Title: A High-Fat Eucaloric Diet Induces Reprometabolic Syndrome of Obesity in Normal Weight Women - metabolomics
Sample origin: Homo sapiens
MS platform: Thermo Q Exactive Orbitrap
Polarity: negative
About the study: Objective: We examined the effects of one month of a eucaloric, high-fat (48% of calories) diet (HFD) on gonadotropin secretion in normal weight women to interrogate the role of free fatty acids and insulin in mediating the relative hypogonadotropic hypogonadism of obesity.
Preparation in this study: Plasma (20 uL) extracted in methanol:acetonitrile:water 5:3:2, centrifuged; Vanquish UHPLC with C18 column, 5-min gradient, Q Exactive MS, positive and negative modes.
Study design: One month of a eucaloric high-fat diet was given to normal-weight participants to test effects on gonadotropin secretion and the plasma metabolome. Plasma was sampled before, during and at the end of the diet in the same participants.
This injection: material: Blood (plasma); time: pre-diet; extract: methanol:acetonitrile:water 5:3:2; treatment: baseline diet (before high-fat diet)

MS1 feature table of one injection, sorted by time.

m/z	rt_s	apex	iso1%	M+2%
597.529	169	9.4e4	-	-
256.846	169	8.4e4	-	-
313.239	169	7.0e4	-	-
405.305	169	6.1e4	-	-
375.262	169	5.6e4	-	-
415.307	170	1.7e5	-	-
401.291	170	9.0e4	-	-
194.905	170	6.7e4	-	-
792.578	171	7.6e4	-	-
258.100	171	7.4e4	-	-
125.071	171	4.9e4	-	-
240.089	171	7.9e4	-	-
375.314	171	7.4e4	-	-
853.576	171	5.6e4	-	-
136.014	171	5.5e4	-	-
116.923	172	2.6e5	-	-
202.109	172	2.4e5	-	-
319.143	172	1.0e5	-	-
265.121	172	9.8e4	-	-
521.389	172	9.3e4	-	-
263.105	172	8.9e4	-	-
231.089	172	8.1e4	-	-
220.084	172	6.8e4	-	-
221.104	172	6.4e4	-	-
826.561	172	3.6e5	-	-
403.325	172	2.0e5	-	-
375.319	172	1.2e5	-	-
778.563	172	8.8e4	-	-
117.931	172	7.4e4	-	-
85.173	172	6.8e4	-	-
248.080	172	6.0e4	-	-
877.580	172	8.7e4	-	-
415.322	173	1.3e5	-	-
101.034	173	1.1e5	-	-
141.066	173	7.3e4	-	-
224.094	174	2.6e5	-	-
241.121	174	2.2e5	-	-
270.111	174	1.1e5	-	-
465.307	174	6.8e4	-	-
253.217	174	2.9e5	-	-
366.269	174	1.6e5	-	-
185.057	174	1.1e5	-	-
253.084	174	7.6e4	-	-
185.027	174	6.9e4	-	-
139.069	174	6.6e4	-	-
231.089	174	6.5e4	-	-
140.939	174	6.1e4	-	-
597.368	174	2.6e5	42	-
329.288	174	2.3e5	-	-
614.359	174	2.2e5	36	-
701.595	174	2.0e5	49	-
687.579	174	1.8e5	49	-
392.284	174	1.6e5	-	-
449.295	174	1.2e5	-	-
816.577	174	9.7e4	-	-
922.491	174	9.4e4	-	-
657.336	174	9.4e4	-	-
171.138	174	7.6e4	-	-
671.298	174	7.6e4	-	-
617.483	174	7.3e4	-	-
367.358	174	7.0e4	-	-
157.086	174	6.0e4	-	-
611.384	175	3.2e5	-	-
866.587	175	2.5e5	38	-
593.373	175	2.5e5	-	-
768.547	175	2.4e5	-	-
827.565	175	2.0e5	40	-
473.385	175	1.9e5	-	-
108.032	175	1.2e5	-	-
208.062	175	1.0e5	-	-
779.570	175	9.6e4	-	-
890.466	175	9.6e4	-	-
94.979	175	9.2e4	-	-
83.026	175	8.8e4	-	-
97.328	175	8.7e4	-	-
785.671	175	8.6e4	-	-
116.941	175	8.3e4	-	-
414.305	175	7.7e4	-	-
141.029	175	6.4e4	-	-
127.014	175	5.9e4	-	-
341.270	175	1.1e5	-	-
133.943	176	7.0e4	-	-
240.100	176	2.2e5	-	-
451.326	176	9.7e4	-	-
375.314	176	6.8e4	-	-
297.153	177	3.8e5	-	-
293.127	177	1.9e5	-	-
203.105	177	8.8e4	-	-
162.041	177	8.0e4	-	-
112.039	177	7.9e4	-	-
155.045	177	6.2e4	-	-
594.376	177	1.5e5	-	-
551.363	177	9.3e4	-	-
110.023	177	9.9e4	-	-
716.524	178	2.2e5	-	-
242.176	178	1.8e5	-	-
395.151	178	1.1e5	-	-
795.575	178	9.7e4	-	-
128.034	178	2.3e5	-	-
509.362	178	1.2e5	-	-
613.559	178	1.2e5	-	-
411.348	178	1.1e5	-	-
77.013	178	1.0e5	-	-
724.529	178	1.0e5	-	-
85.173	178	9.1e4	-	-
265.148	178	3.9e5	-	-
417.341	178	3.9e5	25	-
216.089	178	3.7e5	-	-
729.626	178	3.7e5	56	-
367.262	178	3.4e5	-	-
834.530	178	2.5e5	-	-
611.330	178	2.4e5	57	-
886.554	178	2.4e5	-	-
121.059	178	2.4e5	-	-
135.944	178	2.3e5	-	-
807.604	178	2.2e5	-	-
175.098	178	2.0e5	-	-
166.061	178	1.9e5	-	-
861.550	178	1.9e5	-	-
663.507	178	1.9e5	-	-
495.318	178	1.8e5	-	-
447.348	178	1.4e5	-	-
700.529	178	1.3e5	-	-
587.340	178	1.3e5	-	-
151.070	178	1.2e5	-	-
172.051	178	1.2e5	-	-
65.059	178	1.2e5	-	-
701.538	178	1.0e5	-	-
212.069	178	9.3e4	-	-
229.084	179	3.9e5	-	-
133.040	179	3.6e5	-	-
137.034	179	3.0e5	-	-
230.105	179	2.6e5	-	-
374.282	179	2.3e5	-	-
794.572	179	2.3e5	-	-
165.041	179	2.3e5	-	-
203.093	179	2.2e5	-	-
291.111	179	2.1e5	-	-
226.109	179	2.0e5	-	-
339.266	179	2.0e5	-	-
123.066	179	2.0e5	-	-
231.100	179	1.9e5	-	-
131.060	179	1.8e5	-	-
355.159	179	1.8e5	-	-
367.297	179	1.7e5	-	-
65.171	179	1.7e5	-	-
154.061	179	1.7e5	-	-
193.072	179	1.7e5	-	-
217.084	179	1.7e5	-	-
178.073	179	1.7e5	-	-
219.089	179	1.7e5	-	-
217.073	179	1.6e5	-	-
307.143	179	1.6e5	-	-
176.082	179	1.5e5	-	-
246.099	179	1.4e5	-	-
240.089	179	1.3e5	-	-
268.095	179	1.3e5	-	-
294.111	179	1.2e5	-	-
137.071	179	1.2e5	-	-
267.111	179	1.2e5	-	-
291.210	179	1.2e5	-	-
232.084	179	1.2e5	-	-
265.121	179	1.2e5	-	-
218.068	179	1.1e5	-	-
269.249	179	1.1e5	-	-
244.084	179	1.1e5	-	-
293.180	179	1.0e5	-	-
149.035	179	9.6e4	-	-
160.087	179	9.4e4	-	-
244.120	179	9.4e4	-	-
206.068	179	8.9e4	-	-
298.156	179	8.3e4	-	-
158.071	179	3.7e5	-	-
159.030	179	3.3e5	-	-
201.078	179	2.8e5	-	-
172.070	179	2.6e5	-	-
152.045	179	2.5e5	-	-
102.008	179	2.4e5	-	-
135.055	179	2.1e5	-	-
353.281	179	2.0e5	-	-
320.271	179	1.9e5	-	-
174.066	179	1.9e5	-	-
282.111	179	1.6e5	-	-
106.003	179	1.5e5	-	-
133.014	179	1.2e5	-	-
179.093	179	1.1e5	-	-
215.093	179	1.0e5	-	-
213.078	179	9.7e4	-	-
228.089	179	3.5e5	-	-
559.471	179	2.9e5	-	-
278.116	179	2.9e5	-	-
835.533	179	1.7e5	-	-
242.105	179	1.5e5	-	-
195.067	179	1.5e5	-	-
201.097	179	1.4e5	-	-
192.077	179	1.4e5	-	-
887.558	179	1.2e5	-	-
245.116	179	1.2e5	-	-
717.528	180	1.3e5	-	-
341.270	181	3.4e5	-	-
